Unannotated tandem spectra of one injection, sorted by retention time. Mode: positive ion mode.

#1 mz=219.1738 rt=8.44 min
97.0501	1.7
105.0306	1.8
119.0856	6.9
121.1645	15.4
123.1374	12.0
125.1397	2.6
131.0526	4.6
143.1044	1.9
147.1377	4.9
159.1047	56.7
161.1524	37.2
163.1956	46.9
177.1365	47.0
178.1161	9.1
183.1909	1.4
187.2011	1.3
191.2022	26.3
201.1031	100.0
203.0350	12.4

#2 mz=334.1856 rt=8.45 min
97.0972	49.9
99.1254	16.0
101.0145	36.5
109.1364	16.9
113.1063	18.9
115.1460	26.1
123.1345	10.5
125.1083	6.9
141.1818	7.1
143.1889	9.8
149.1638	26.1
151.1453	6.0
153.0215	9.4
155.1638	14.6
157.1821	17.6
160.9171	6.0
163.1759	4.5
167.1730	15.3
169.2047	34.2
171.1440	31.3
178.1671	4.9
203.1285	6.1
204.2178	12.1
211.2332	5.8
227.2306	7.8
229.2579	5.5
246.2018	4.9
271.0444	10.0
274.2315	15.3
276.1975	9.4
283.2852	6.6
289.1796	8.5
299.2526	17.6
306.3288	4.4
316.2554	75.0
317.1838	100.0

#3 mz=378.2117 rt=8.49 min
97.0318	52.6
99.1342	77.9
101.0774	32.7
111.0345	37.5
113.0922	47.5
115.1552	71.5
137.1430	28.9
139.1377	9.9
141.1285	46.1
142.1601	16.6
155.1198	11.2
157.0728	64.5
159.1251	25.7
169.0896	10.4
171.1328	11.1
195.1508	12.4
221.1321	10.6
231.1862	8.6
237.2418	11.6
248.2039	47.6
290.2962	10.1
309.0475	8.4
316.2643	7.6
317.7109	9.3
318.3628	10.0
320.3976	8.6
321.2373	8.4
322.1265	8.3
324.2858	8.7
334.2972	7.9
342.3499	11.3
343.2159	12.0
359.3215	37.7
360.2699	100.0
361.2626	77.2
363.4232	10.1

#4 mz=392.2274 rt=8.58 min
97.0613	24.3
99.0499	16.7
101.0624	10.5
109.0508	12.7
113.0499	30.3
123.1288	17.1
127.0877	11.7
131.1484	8.6
135.1285	5.7
139.1204	5.3
149.0949	18.5
150.0940	8.1
153.0831	8.8
157.1456	20.9
167.1634	8.3
169.1240	9.4
171.1030	6.1
181.2147	5.1
227.1648	6.0
262.2658	17.7
279.1234	16.4
280.1547	24.9
315.1889	5.1
328.2783	5.6
329.2256	11.2
332.2594	12.4
333.3867	6.5
334.2896	8.7
341.3735	7.2
346.2631	5.4
356.2791	14.6
357.2916	32.1
373.4095	21.3
374.3383	100.0
375.1833	82.7
384.3422	7.6

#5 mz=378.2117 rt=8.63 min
85.0989	11.6
95.1280	8.3
97.1336	47.9
99.0204	55.8
101.0194	26.5
111.1052	25.2
113.1473	34.9
114.0983	7.5
115.0372	57.1
121.1397	7.9
123.1244	44.4
137.1201	17.6
139.0662	12.0
141.1301	41.4
142.1317	16.5
155.1031	10.4
157.1213	37.7
158.9869	16.3
169.0726	10.1
179.1193	12.8
184.1921	11.6
191.1908	14.7
195.1980	21.1
231.1563	12.2
238.1409	8.1
248.2327	63.1
262.2253	9.2
287.2062	7.8
318.2588	32.0
332.8227	7.7
336.3434	8.6
342.3698	17.3
343.1866	16.2
359.2555	18.2
360.2311	100.0
361.2296	83.2

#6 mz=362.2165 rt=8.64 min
97.0929	16.2
99.0764	23.6
101.0768	8.2
109.1456	2.5
111.0819	7.9
113.1013	17.6
115.1538	9.7
119.0853	3.8
123.1144	6.3
127.1158	3.3
137.1602	8.5
139.0215	2.7
141.0995	4.5
151.1456	2.3
155.1374	2.8
157.1421	13.5
171.1395	3.6
180.0420	2.1
181.1791	5.9
191.1167	1.9
215.1717	4.3
219.1959	2.2
231.1824	2.1
232.1844	8.8
275.1110	2.0
285.1848	2.1
287.1288	2.0
295.1814	7.3
299.2466	2.4
302.2266	8.0
305.3678	2.1
311.1839	1.9
327.2750	8.8
343.6528	5.1
344.4174	36.7
345.2213	100.0

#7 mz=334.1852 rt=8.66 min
85.0165	7.7
97.0787	21.1
109.1073	13.1
113.0687	16.1
115.0674	22.5
117.1442	7.6
123.0892	17.7
125.1221	5.1
131.0468	5.0
134.0955	5.2
151.1964	5.1
153.1366	10.1
155.1247	5.0
157.0923	21.4
167.1258	12.6
169.0776	32.9
171.0797	18.4
181.2075	5.0
187.0671	12.6
203.2071	5.5
204.1482	5.0
215.2746	5.4
220.1496	6.9
225.1123	6.4
243.1571	5.9
257.1617	5.4
271.1964	11.1
274.0798	15.1
275.0883	8.6
289.1133	11.6
292.1825	5.4
298.2120	8.4
299.2412	25.2
306.2694	10.9
316.3291	96.1
317.2509	100.0

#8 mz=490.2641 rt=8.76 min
123.0769	4.7
181.1947	2.4
219.0569	2.5
223.2421	2.4
251.2319	2.7
277.1583	2.8
279.2838	4.2
289.3584	2.6
300.2076	2.4
303.2895	3.4
305.3145	4.0
307.3623	2.6
319.2007	3.6
333.3912	2.4
361.2866	7.5
363.2966	4.0
377.3483	5.3
387.3519	3.4
389.3996	4.9
391.3053	5.3
392.3993	2.4
403.4352	12.3
415.4021	2.4
417.2784	4.8
419.2120	3.2
429.4288	6.2
431.3460	22.9
433.4178	10.8
435.3894	4.0
445.4367	7.2
447.2286	6.6
455.3277	11.2
456.3044	5.1
473.2763	100.0
474.2561	18.5
483.0293	3.2

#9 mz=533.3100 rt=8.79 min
123.0998	5.4
255.2233	5.5
269.1127	6.0
311.1713	3.9
327.2071	5.2
329.1756	4.4
343.1582	5.0
345.1440	7.4
347.1392	4.0
363.1920	4.2
375.3006	5.3
385.3116	3.8
387.2429	5.7
401.4748	4.8
403.3330	16.1
409.3043	4.6
417.3242	4.7
419.4083	3.8
435.2260	5.9
445.3719	12.9
457.3100	4.5
459.3813	9.4
470.5357	4.0
471.3173	6.6
473.3385	24.1
475.3412	17.7
487.3356	11.6
489.3352	4.3
497.3984	15.5
498.3371	9.8
501.2630	4.9
505.5831	3.9
514.5013	12.0
515.4023	100.0
516.3229	22.8
524.8658	37.3

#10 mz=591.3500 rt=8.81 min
181.1469	4.5
291.1850	4.6
329.3226	5.2
341.4002	5.7
347.2370	5.5
399.2187	4.4
401.3693	7.3
403.3552	7.6
405.3457	6.0
417.2766	4.9
433.4194	4.7
443.3693	4.5
445.3093	5.0
461.3285	20.9
477.3251	7.8
479.2751	4.7
487.4174	6.1
489.4588	4.5
491.3847	7.1
502.8005	6.3
503.5595	9.9
514.8645	4.8
515.5002	4.4
517.4985	8.5
529.6083	14.6
530.7489	5.8
531.3884	29.7
532.6346	5.0
533.3495	15.8
545.5740	6.6
547.3738	4.9
555.2455	8.3
556.4418	6.8
559.3355	4.6
573.3724	100.0
574.4899	51.8

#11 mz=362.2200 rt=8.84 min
119.0855	100.0
120.0888	58.4
121.0923	2.1
240.2686	15.0
241.2721	27.4
242.2716	1.5
242.2886	1.3
243.2877	3.9

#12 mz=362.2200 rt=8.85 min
117.0624	2.2
119.0974	100.0
120.1132	55.0
121.1385	5.3
157.0675	1.9
232.2924	3.1
319.3546	2.4
327.2627	2.8
344.2482	5.8
345.3091	13.7

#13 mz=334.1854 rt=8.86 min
93.0942	5.4
97.1122	25.1
109.1244	13.4
111.0649	24.8
113.1473	34.2
115.0670	29.5
123.1464	8.4
124.0070	6.4
127.0965	5.8
137.0418	6.8
139.1049	10.1
141.1617	8.7
143.1423	7.8
149.1449	22.5
151.1238	9.3
153.0326	8.4
157.1519	27.9
167.0799	21.1
169.1761	26.1
171.1668	30.5
178.1631	7.0
180.2023	6.1
187.1318	9.1
203.2121	5.9
204.2220	5.0
220.1219	5.0
235.2480	5.4
257.1320	4.8
260.2262	6.8
274.2188	11.4
276.2041	6.8
298.2034	11.1
299.2027	15.7
306.2574	7.5
316.1613	91.2
317.1015	100.0

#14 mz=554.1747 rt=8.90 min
123.0740	6.0
222.1448	5.2
223.1584	5.5
295.1982	4.8
297.1801	5.6
309.2916	11.6
313.2773	4.9
323.2652	4.6
352.9487	7.9
354.1543	5.3
371.0779	33.2
371.8698	6.0
381.1536	5.8
393.2122	5.4
407.3779	6.2
421.2766	7.9
423.2798	10.4
424.2138	15.0
439.1990	10.2
445.1720	4.6
449.2109	5.2
453.2304	5.0
465.5171	11.8
493.2753	12.2
494.4565	17.1
495.2948	14.0
496.3048	11.4
507.5260	6.7
508.7462	5.1
509.4970	4.8
518.1024	5.3
519.2405	10.2
535.4534	10.2
536.4323	65.5
537.3846	100.0
543.0964	4.7

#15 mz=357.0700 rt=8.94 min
91.0572	1.2
145.0106	1.0
197.0756	1.0
215.2610	1.1
266.9989	9.4
268.0000	9.2
268.9964	21.3
270.9748	2.3
285.0098	24.7
286.0103	28.0
287.0069	68.0
293.9997	1.0
315.1322	1.0
341.0368	3.1
357.0680	100.0

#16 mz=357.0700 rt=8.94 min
111.0177	5.0
123.0896	9.3
153.0899	3.2
159.0828	3.2
166.0273	4.2
169.1204	8.5
171.0486	3.4
183.0667	6.0
189.1173	3.0
193.1194	4.0
203.1614	4.6
218.2135	2.8
223.2065	6.1
231.0733	3.9
251.2513	4.4
265.1971	3.4
267.0457	17.0
268.1701	25.1
268.9549	100.0
271.0291	4.1
283.0146	7.8
285.2469	16.4
286.2455	11.6
286.9554	31.5
293.1570	4.7
295.1621	4.4
296.6961	16.5
299.3219	4.4
306.1881	3.8
312.2281	3.4
315.0025	8.4
321.1432	14.3
325.2822	5.0
339.2715	45.8
340.2999	10.9
341.1931	17.1

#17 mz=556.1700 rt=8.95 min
123.1036	8.0
195.1204	4.6
237.1606	10.1
251.1099	4.5
267.2475	7.2
283.1964	10.7
295.3159	6.6
311.2942	7.3
351.2863	6.2
355.3395	6.8
365.2220	5.8
371.3600	8.6
373.2196	10.8
381.3797	5.6
384.2711	5.3
393.3969	5.0
407.0941	4.9
425.3353	12.8
426.3286	6.5
427.7679	9.2
467.3162	12.0
468.1424	5.9
482.4095	5.5
493.2325	4.9
494.1070	5.1
496.4239	6.1
497.5508	5.5
498.3112	7.5
510.8094	7.6
520.1790	9.0
521.4055	20.5
537.5565	18.7
538.4478	51.3
539.4980	100.0
546.9114	16.8
547.6308	13.6

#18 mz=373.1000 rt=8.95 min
119.9313	1.8
149.0446	2.9
249.9977	1.7
263.2703	1.8
267.0000	4.3
267.9982	4.3
268.9958	23.7
270.9732	2.8
273.1870	1.6
283.0484	2.4
283.2637	16.9
284.2671	4.9
285.0107	17.1
286.0107	12.2
287.0071	73.7
301.0606	2.7
341.0352	3.2
357.0681	100.0

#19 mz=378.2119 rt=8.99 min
97.0928	60.4
99.0490	48.2
101.0734	22.4
113.1545	46.0
115.1378	58.4
123.1563	35.4
125.1639	6.9
137.1599	15.6
139.1843	10.9
141.0894	23.2
155.1642	12.4
157.0532	46.6
159.2013	14.1
171.2152	15.5
176.1926	12.7
181.2020	7.9
191.2412	8.9
213.2346	8.8
222.2095	12.7
231.0985	9.8
248.2479	50.3
262.2470	6.7
287.2310	9.0
289.3321	12.2
290.2932	20.3
315.3434	6.7
318.2049	12.9
333.7073	7.2
335.9496	13.2
342.2359	19.3
343.1500	15.8
346.4017	8.4
359.7347	32.6
360.4423	100.0
361.3003	73.0
362.0096	8.0

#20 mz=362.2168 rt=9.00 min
99.0782	21.6
101.1175	7.8
109.1226	4.3
111.1291	8.8
113.0410	16.0
115.1160	8.5
118.9874	17.1
120.1477	9.6
123.1486	9.2
127.0665	3.2
137.1461	4.6
141.1583	6.7
151.1548	2.5
153.1168	2.8
157.1282	13.2
164.9164	3.5
167.1074	4.4
170.8017	3.1
181.2137	4.1
191.0774	4.2
203.2476	2.5
215.1160	2.6
232.1948	4.8
264.2114	2.8
268.2418	2.6
287.2761	3.0
295.0749	5.0
299.2530	3.2
300.2043	2.5
302.1671	6.4
320.1707	2.3
327.2010	9.7
334.3170	2.5
343.2399	7.8
344.2394	23.5
345.1534	100.0

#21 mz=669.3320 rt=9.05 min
123.0417	1.1
181.0262	18.6
189.0312	3.2
227.0473	2.8
239.0472	1.2
241.0623	1.3
245.0940	7.3
257.0580	1.5
283.1096	11.7
295.1101	1.3
297.1254	1.4
313.1201	31.0
327.1359	1.5
339.1725	2.9
353.1880	2.6
369.1828	100.0
383.1985	3.3
501.1441	3.8
557.2069	55.5
613.2690	91.2
669.3309	41.9

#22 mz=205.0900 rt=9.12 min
95.0738	4.8
99.1252	2.9
109.0853	5.9
111.0429	1.3
116.9107	2.0
121.1542	17.9
123.0172	4.1
125.0268	2.2
133.1373	3.5
145.1718	10.5
147.0894	10.5
149.1397	100.0
159.2054	20.3
161.2116	14.2
163.1532	63.3
164.0341	11.0
177.1759	32.9
177.8082	5.2
182.1243	1.7
187.2112	55.0

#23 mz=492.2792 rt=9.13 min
99.0957	5.3
111.0264	12.4
115.0707	7.8
123.0637	17.2
125.0698	5.7
139.1699	7.0
141.0333	5.3
156.9997	10.2
169.1814	4.9
177.1304	5.2
181.2050	5.2
237.0874	5.9
248.1686	11.6
285.2081	4.8
319.1307	5.4
323.2993	5.4
335.2128	5.2
362.1467	30.2
403.3617	8.6
404.3148	14.4
415.1714	8.4
429.3074	6.3
431.5007	11.4
432.2817	19.6
433.2258	5.5
434.2411	13.3
445.4348	7.6
446.3284	6.0
448.2294	6.5
455.7313	6.0
456.4487	10.9
457.2692	15.1
473.3717	40.0
474.3777	100.0
475.2496	58.7
483.4018	14.9

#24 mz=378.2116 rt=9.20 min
95.1018	10.0
99.0898	71.8
101.0355	35.6
109.0165	9.4
111.0771	27.7
113.1364	32.1
115.1428	43.6
121.0620	6.0
123.0448	38.7
125.0785	8.6
137.0390	18.1
139.0911	5.4
141.0070	22.9
143.0840	7.8
155.1688	9.0
157.0120	34.1
159.0677	17.0
165.1792	7.8
169.0522	20.6
179.0821	6.5
217.2343	7.7
231.1757	8.2
234.2554	6.4
234.9895	7.7
248.2453	29.7
295.1841	8.6
311.2219	5.6
318.1815	16.8
319.2668	5.8
320.3115	7.6
327.1969	5.5
336.4002	6.5
342.2801	8.1
343.1928	16.9
360.2768	100.0
361.2640	50.3

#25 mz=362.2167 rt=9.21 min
93.1292	3.3
95.1297	7.6
99.0963	22.9
101.0907	13.1
109.1468	2.8
111.0661	7.1
113.1271	15.0
115.1024	10.3
120.0651	3.4
121.1624	4.1
137.1322	4.7
141.1310	3.5
157.1118	19.6
171.1249	2.5
173.1566	2.4
181.1466	6.9
215.1671	5.9
231.1750	4.0
232.1920	5.1
235.1186	3.5
240.1829	3.0
242.2735	3.9
243.2681	3.4
249.1330	2.4
250.1699	3.8
273.1055	2.8
285.2543	4.0
299.1987	2.4
302.2798	6.7
311.1209	2.7
317.2950	3.9
326.2811	4.0
327.2706	8.3
344.1086	26.5
345.1523	100.0
347.2174	3.6

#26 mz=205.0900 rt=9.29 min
99.1299	4.5
111.0351	1.1
123.0501	5.8
135.1125	5.7
145.0912	9.3
148.1795	2.1
149.0631	100.0
159.1682	17.2
163.1284	47.9
164.1218	2.4
176.1172	1.1
177.2217	22.8
187.1769	63.6
188.2241	1.0

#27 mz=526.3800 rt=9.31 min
104.1068	43.7
105.1102	15.3
106.1106	2.3
128.9343	1.2
159.1101	1.3
184.0735	100.0
185.0770	41.1
186.0780	26.0
187.1345	1.3
250.8005	1.1
283.2624	1.6
308.9251	1.2
319.9677	1.2
349.7451	1.3
378.4482	1.1
508.3668	15.7
526.3778	51.4

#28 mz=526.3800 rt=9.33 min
184.1034	33.8
185.0698	12.8
186.0815	5.4
506.4536	4.5
507.4680	80.7
508.4295	100.0
509.4287	4.0

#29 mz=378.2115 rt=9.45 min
97.0988	23.9
99.0964	33.3
107.0648	4.6
113.0130	33.5
115.0967	36.1
121.1403	4.7
123.0973	24.9
125.0905	8.2
127.1712	4.8
132.1060	6.2
133.1764	4.8
137.0704	8.7
139.1200	4.5
140.9637	21.2
142.1544	15.6
151.1396	4.7
157.1135	35.2
159.1699	10.1
167.1591	5.0
171.1971	8.4
181.1196	5.7
237.1875	5.0
248.1739	25.2
264.1510	6.8
287.3182	4.8
293.1686	7.5
295.2750	5.9
302.1749	6.7
311.2651	5.2
318.1489	10.4
320.3899	4.1
334.2113	4.9
343.2599	10.5
359.3786	19.7
360.2980	100.0
361.2271	52.0

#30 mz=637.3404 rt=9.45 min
165.0313	14.2
229.0992	2.4
239.0836	2.1
241.0628	7.3
297.1255	12.9
353.1881	98.9
393.0874	1.9
469.1570	2.1
525.1520	2.4
525.2206	25.3
581.2825	100.0
637.3421	98.4

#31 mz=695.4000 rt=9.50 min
97.9700	1.2
111.8621	1.1
123.0415	3.6
123.0803	1.2
137.0588	1.2
181.0840	2.2
184.0738	10.8
193.0829	1.9
195.0988	2.0
209.0794	1.3
211.0922	1.5
221.1157	2.7
223.0933	1.3
237.1077	1.4
239.0900	1.3
270.1241	1.3
287.2630	1.1
291.1537	1.4
291.7069	1.2
293.1387	1.6
311.2999	1.2
317.0159	1.2
348.9759	1.2
351.1828	1.5
353.1875	5.7
409.2061	1.2
513.7885	1.3
553.9269	1.2
562.2018	1.2
567.3674	1.1
581.2798	17.7
637.3413	100.0
656.3538	1.2
695.3973	55.0

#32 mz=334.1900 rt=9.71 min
97.0621	41.9
101.1228	29.7
109.1414	12.8
111.1231	18.7
113.1458	26.0
115.1540	22.7
121.0846	7.2
123.1409	12.7
125.0907	5.9
129.1289	5.3
131.0428	9.8
137.0929	11.7
149.0058	25.9
153.1747	15.1
155.1518	7.4
157.0830	16.6
167.1848	17.3
169.0858	37.2
171.1271	34.8
187.1211	14.4
191.2232	10.0
203.1666	5.4
204.1533	15.7
207.1016	6.0
240.9819	8.8
242.1499	8.0
243.2715	5.5
246.1017	6.1
253.2910	6.1
271.0969	6.5
272.1127	8.2
274.2066	21.4
298.3027	6.0
299.1166	28.3
316.2064	100.0
317.2229	92.9

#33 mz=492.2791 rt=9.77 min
97.1321	9.6
109.0924	5.5
111.1303	10.9
113.0590	9.6
115.0511	13.2
123.0559	18.4
137.1055	7.9
139.0905	9.1
141.0726	5.7
155.0947	7.7
157.1077	15.1
215.1766	6.3
248.1399	11.3
305.1787	5.3
361.4065	7.4
362.2045	39.0
401.3376	5.7
403.4836	19.7
404.3776	7.9
415.1685	6.8
418.2461	5.9
425.2844	11.6
429.3320	9.0
430.4623	6.1
431.3683	7.3
432.4285	24.1
433.3414	10.6
434.2751	8.5
445.3661	6.7
446.4139	10.4
447.1839	6.2
456.1264	20.5
457.2009	21.4
473.3971	58.1
474.3524	100.0
475.3200	60.9

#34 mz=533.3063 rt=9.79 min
123.1362	4.9
237.2048	5.3
245.0363	5.1
251.1406	5.0
251.8417	5.1
255.1867	5.7
309.2309	4.6
327.2543	4.7
343.2234	7.1
361.3198	6.8
377.3893	5.0
403.2965	24.6
405.4388	5.3
413.2388	5.1
419.2773	6.5
431.5247	6.1
433.1564	7.2
435.2658	8.4
439.5009	6.0
445.3958	19.3
457.3251	5.8
459.3172	14.1
471.3119	12.8
473.3144	38.9
474.1173	4.5
475.2775	16.6
487.4101	11.2
489.3607	7.4
491.3189	7.5
497.2724	18.1
498.3753	15.8
514.5162	19.9
515.4437	100.0
516.2917	23.0
521.8178	5.6
524.8389	44.3

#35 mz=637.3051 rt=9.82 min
307.1917	0.7
337.0136	3.8
363.1163	1.0
393.0697	12.2
412.9907	1.5
449.1615	1.3
469.0877	3.2
525.1454	4.4
581.2715	17.9
619.4117	0.6
637.3041	100.0

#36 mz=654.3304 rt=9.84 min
92.1196	1.3
99.0260	2.7
123.0423	2.0
130.8332	1.7
130.9936	1.5
131.0096	1.4
169.8844	1.8
207.8572	1.4
216.9456	1.6
313.2784	1.9
329.0975	10.0
330.1002	7.9
353.0015	3.5
379.1912	1.5
385.1625	1.8
393.0228	1.9
393.0846	2.5
404.0656	1.5
409.0639	11.3
410.0668	7.0
416.1852	2.3
483.8167	1.5
485.0933	1.7
486.0915	2.2
525.1737	3.1
541.1584	14.2
542.1606	46.6
554.3982	1.4
559.2743	1.6
597.2195	15.4
598.2239	100.0
637.3063	49.5

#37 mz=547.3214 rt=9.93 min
123.0993	4.5
211.0648	4.3
227.0320	4.7
229.1527	3.9
237.2250	3.5
269.2043	3.6
283.1747	3.5
285.1168	3.5
295.2095	4.0
311.3101	6.7
357.2997	6.5
359.1974	4.5
361.1107	3.5
371.2187	4.5
403.3044	6.1
415.2858	3.8
417.2258	17.2
419.3884	4.1
427.2567	4.1
431.3087	5.2
433.3657	4.4
447.2645	5.1
449.1295	3.8
459.3170	15.5
471.3268	5.7
473.2260	8.2
485.4235	7.4
487.3702	22.4
489.3532	11.5
501.3498	4.2
503.3439	8.5
511.3611	10.5
512.2702	11.1
528.4968	14.3
529.3446	100.0
530.3308	45.3

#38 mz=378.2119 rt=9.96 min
85.1106	13.0
95.1136	17.9
97.1167	55.0
99.0607	77.8
101.1266	45.1
109.0597	8.0
113.0619	67.9
115.1250	68.6
121.1118	15.9
124.1097	8.4
125.1008	19.0
137.1186	12.2
139.0831	28.0
141.0890	38.7
142.1824	20.5
143.1482	8.2
155.0574	19.5
157.1722	38.6
165.0302	11.9
171.1040	10.9
183.1472	8.1
195.1753	10.7
231.1317	15.1
248.2105	40.8
285.1444	8.9
289.1897	15.3
303.0471	9.5
318.1627	33.0
319.3072	7.9
320.1752	8.3
342.3467	12.7
343.2839	27.5
359.4350	24.5
360.2727	100.0
361.2541	91.0
363.3318	9.6

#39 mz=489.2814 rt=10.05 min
194.8716	4.6
209.1402	4.8
221.2589	4.2
255.2156	6.6
261.1389	5.4
269.0245	5.0
297.2018	5.4
317.2478	5.1
319.3482	4.2
327.2516	4.5
341.2520	5.9
347.3910	4.0
357.3553	7.8
359.3496	12.8
375.3534	9.3
377.1590	5.3
387.2771	6.5
389.2998	8.3
401.0134	17.9
407.1998	6.9
411.4681	5.7
415.2520	16.7
425.3705	6.3
427.3953	5.3
429.1752	22.4
431.2520	27.9
433.2195	7.2
443.4058	8.8
445.3283	8.1
453.3297	17.0
454.4102	5.7
461.3496	6.2
471.2839	100.0
472.2842	42.5
480.1689	4.3
480.8762	45.8

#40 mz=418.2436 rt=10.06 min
95.1225	3.5
127.1014	3.5
137.0903	3.7
149.0667	4.4
151.0662	4.1
165.1017	3.8
207.1959	2.8
211.1644	5.6
221.1014	6.7
235.2032	4.1
249.3141	5.3
251.1650	4.8
255.2119	2.9
265.1383	3.7
267.2139	2.6
275.2522	4.8
279.2238	3.1
289.2509	5.6
305.2516	3.3
319.2998	6.3
331.3339	8.5
342.1964	2.8
355.4215	2.7
357.3439	4.5
359.2430	13.7
361.2159	10.9
363.1724	23.4
373.4063	9.8
375.2632	6.4
377.2903	8.3
383.2638	13.9
384.2684	8.0
391.4180	5.2
400.3408	4.3
401.3158	100.0
402.2395	31.7

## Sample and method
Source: Homo sapiens
Acquired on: LTQ Orbitrap Velos
Preparation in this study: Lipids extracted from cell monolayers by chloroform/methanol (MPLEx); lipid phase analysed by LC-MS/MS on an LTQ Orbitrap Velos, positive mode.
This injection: treatment: Ebola virus infection; time: 24 h; extract: chloroform/methanol lipid phase (MPLEx); method: lipidomics LC-MS/MS positive mode, LTQ Orbitrap Velos; material: hepatocarcinoma cell line cells
Dataset: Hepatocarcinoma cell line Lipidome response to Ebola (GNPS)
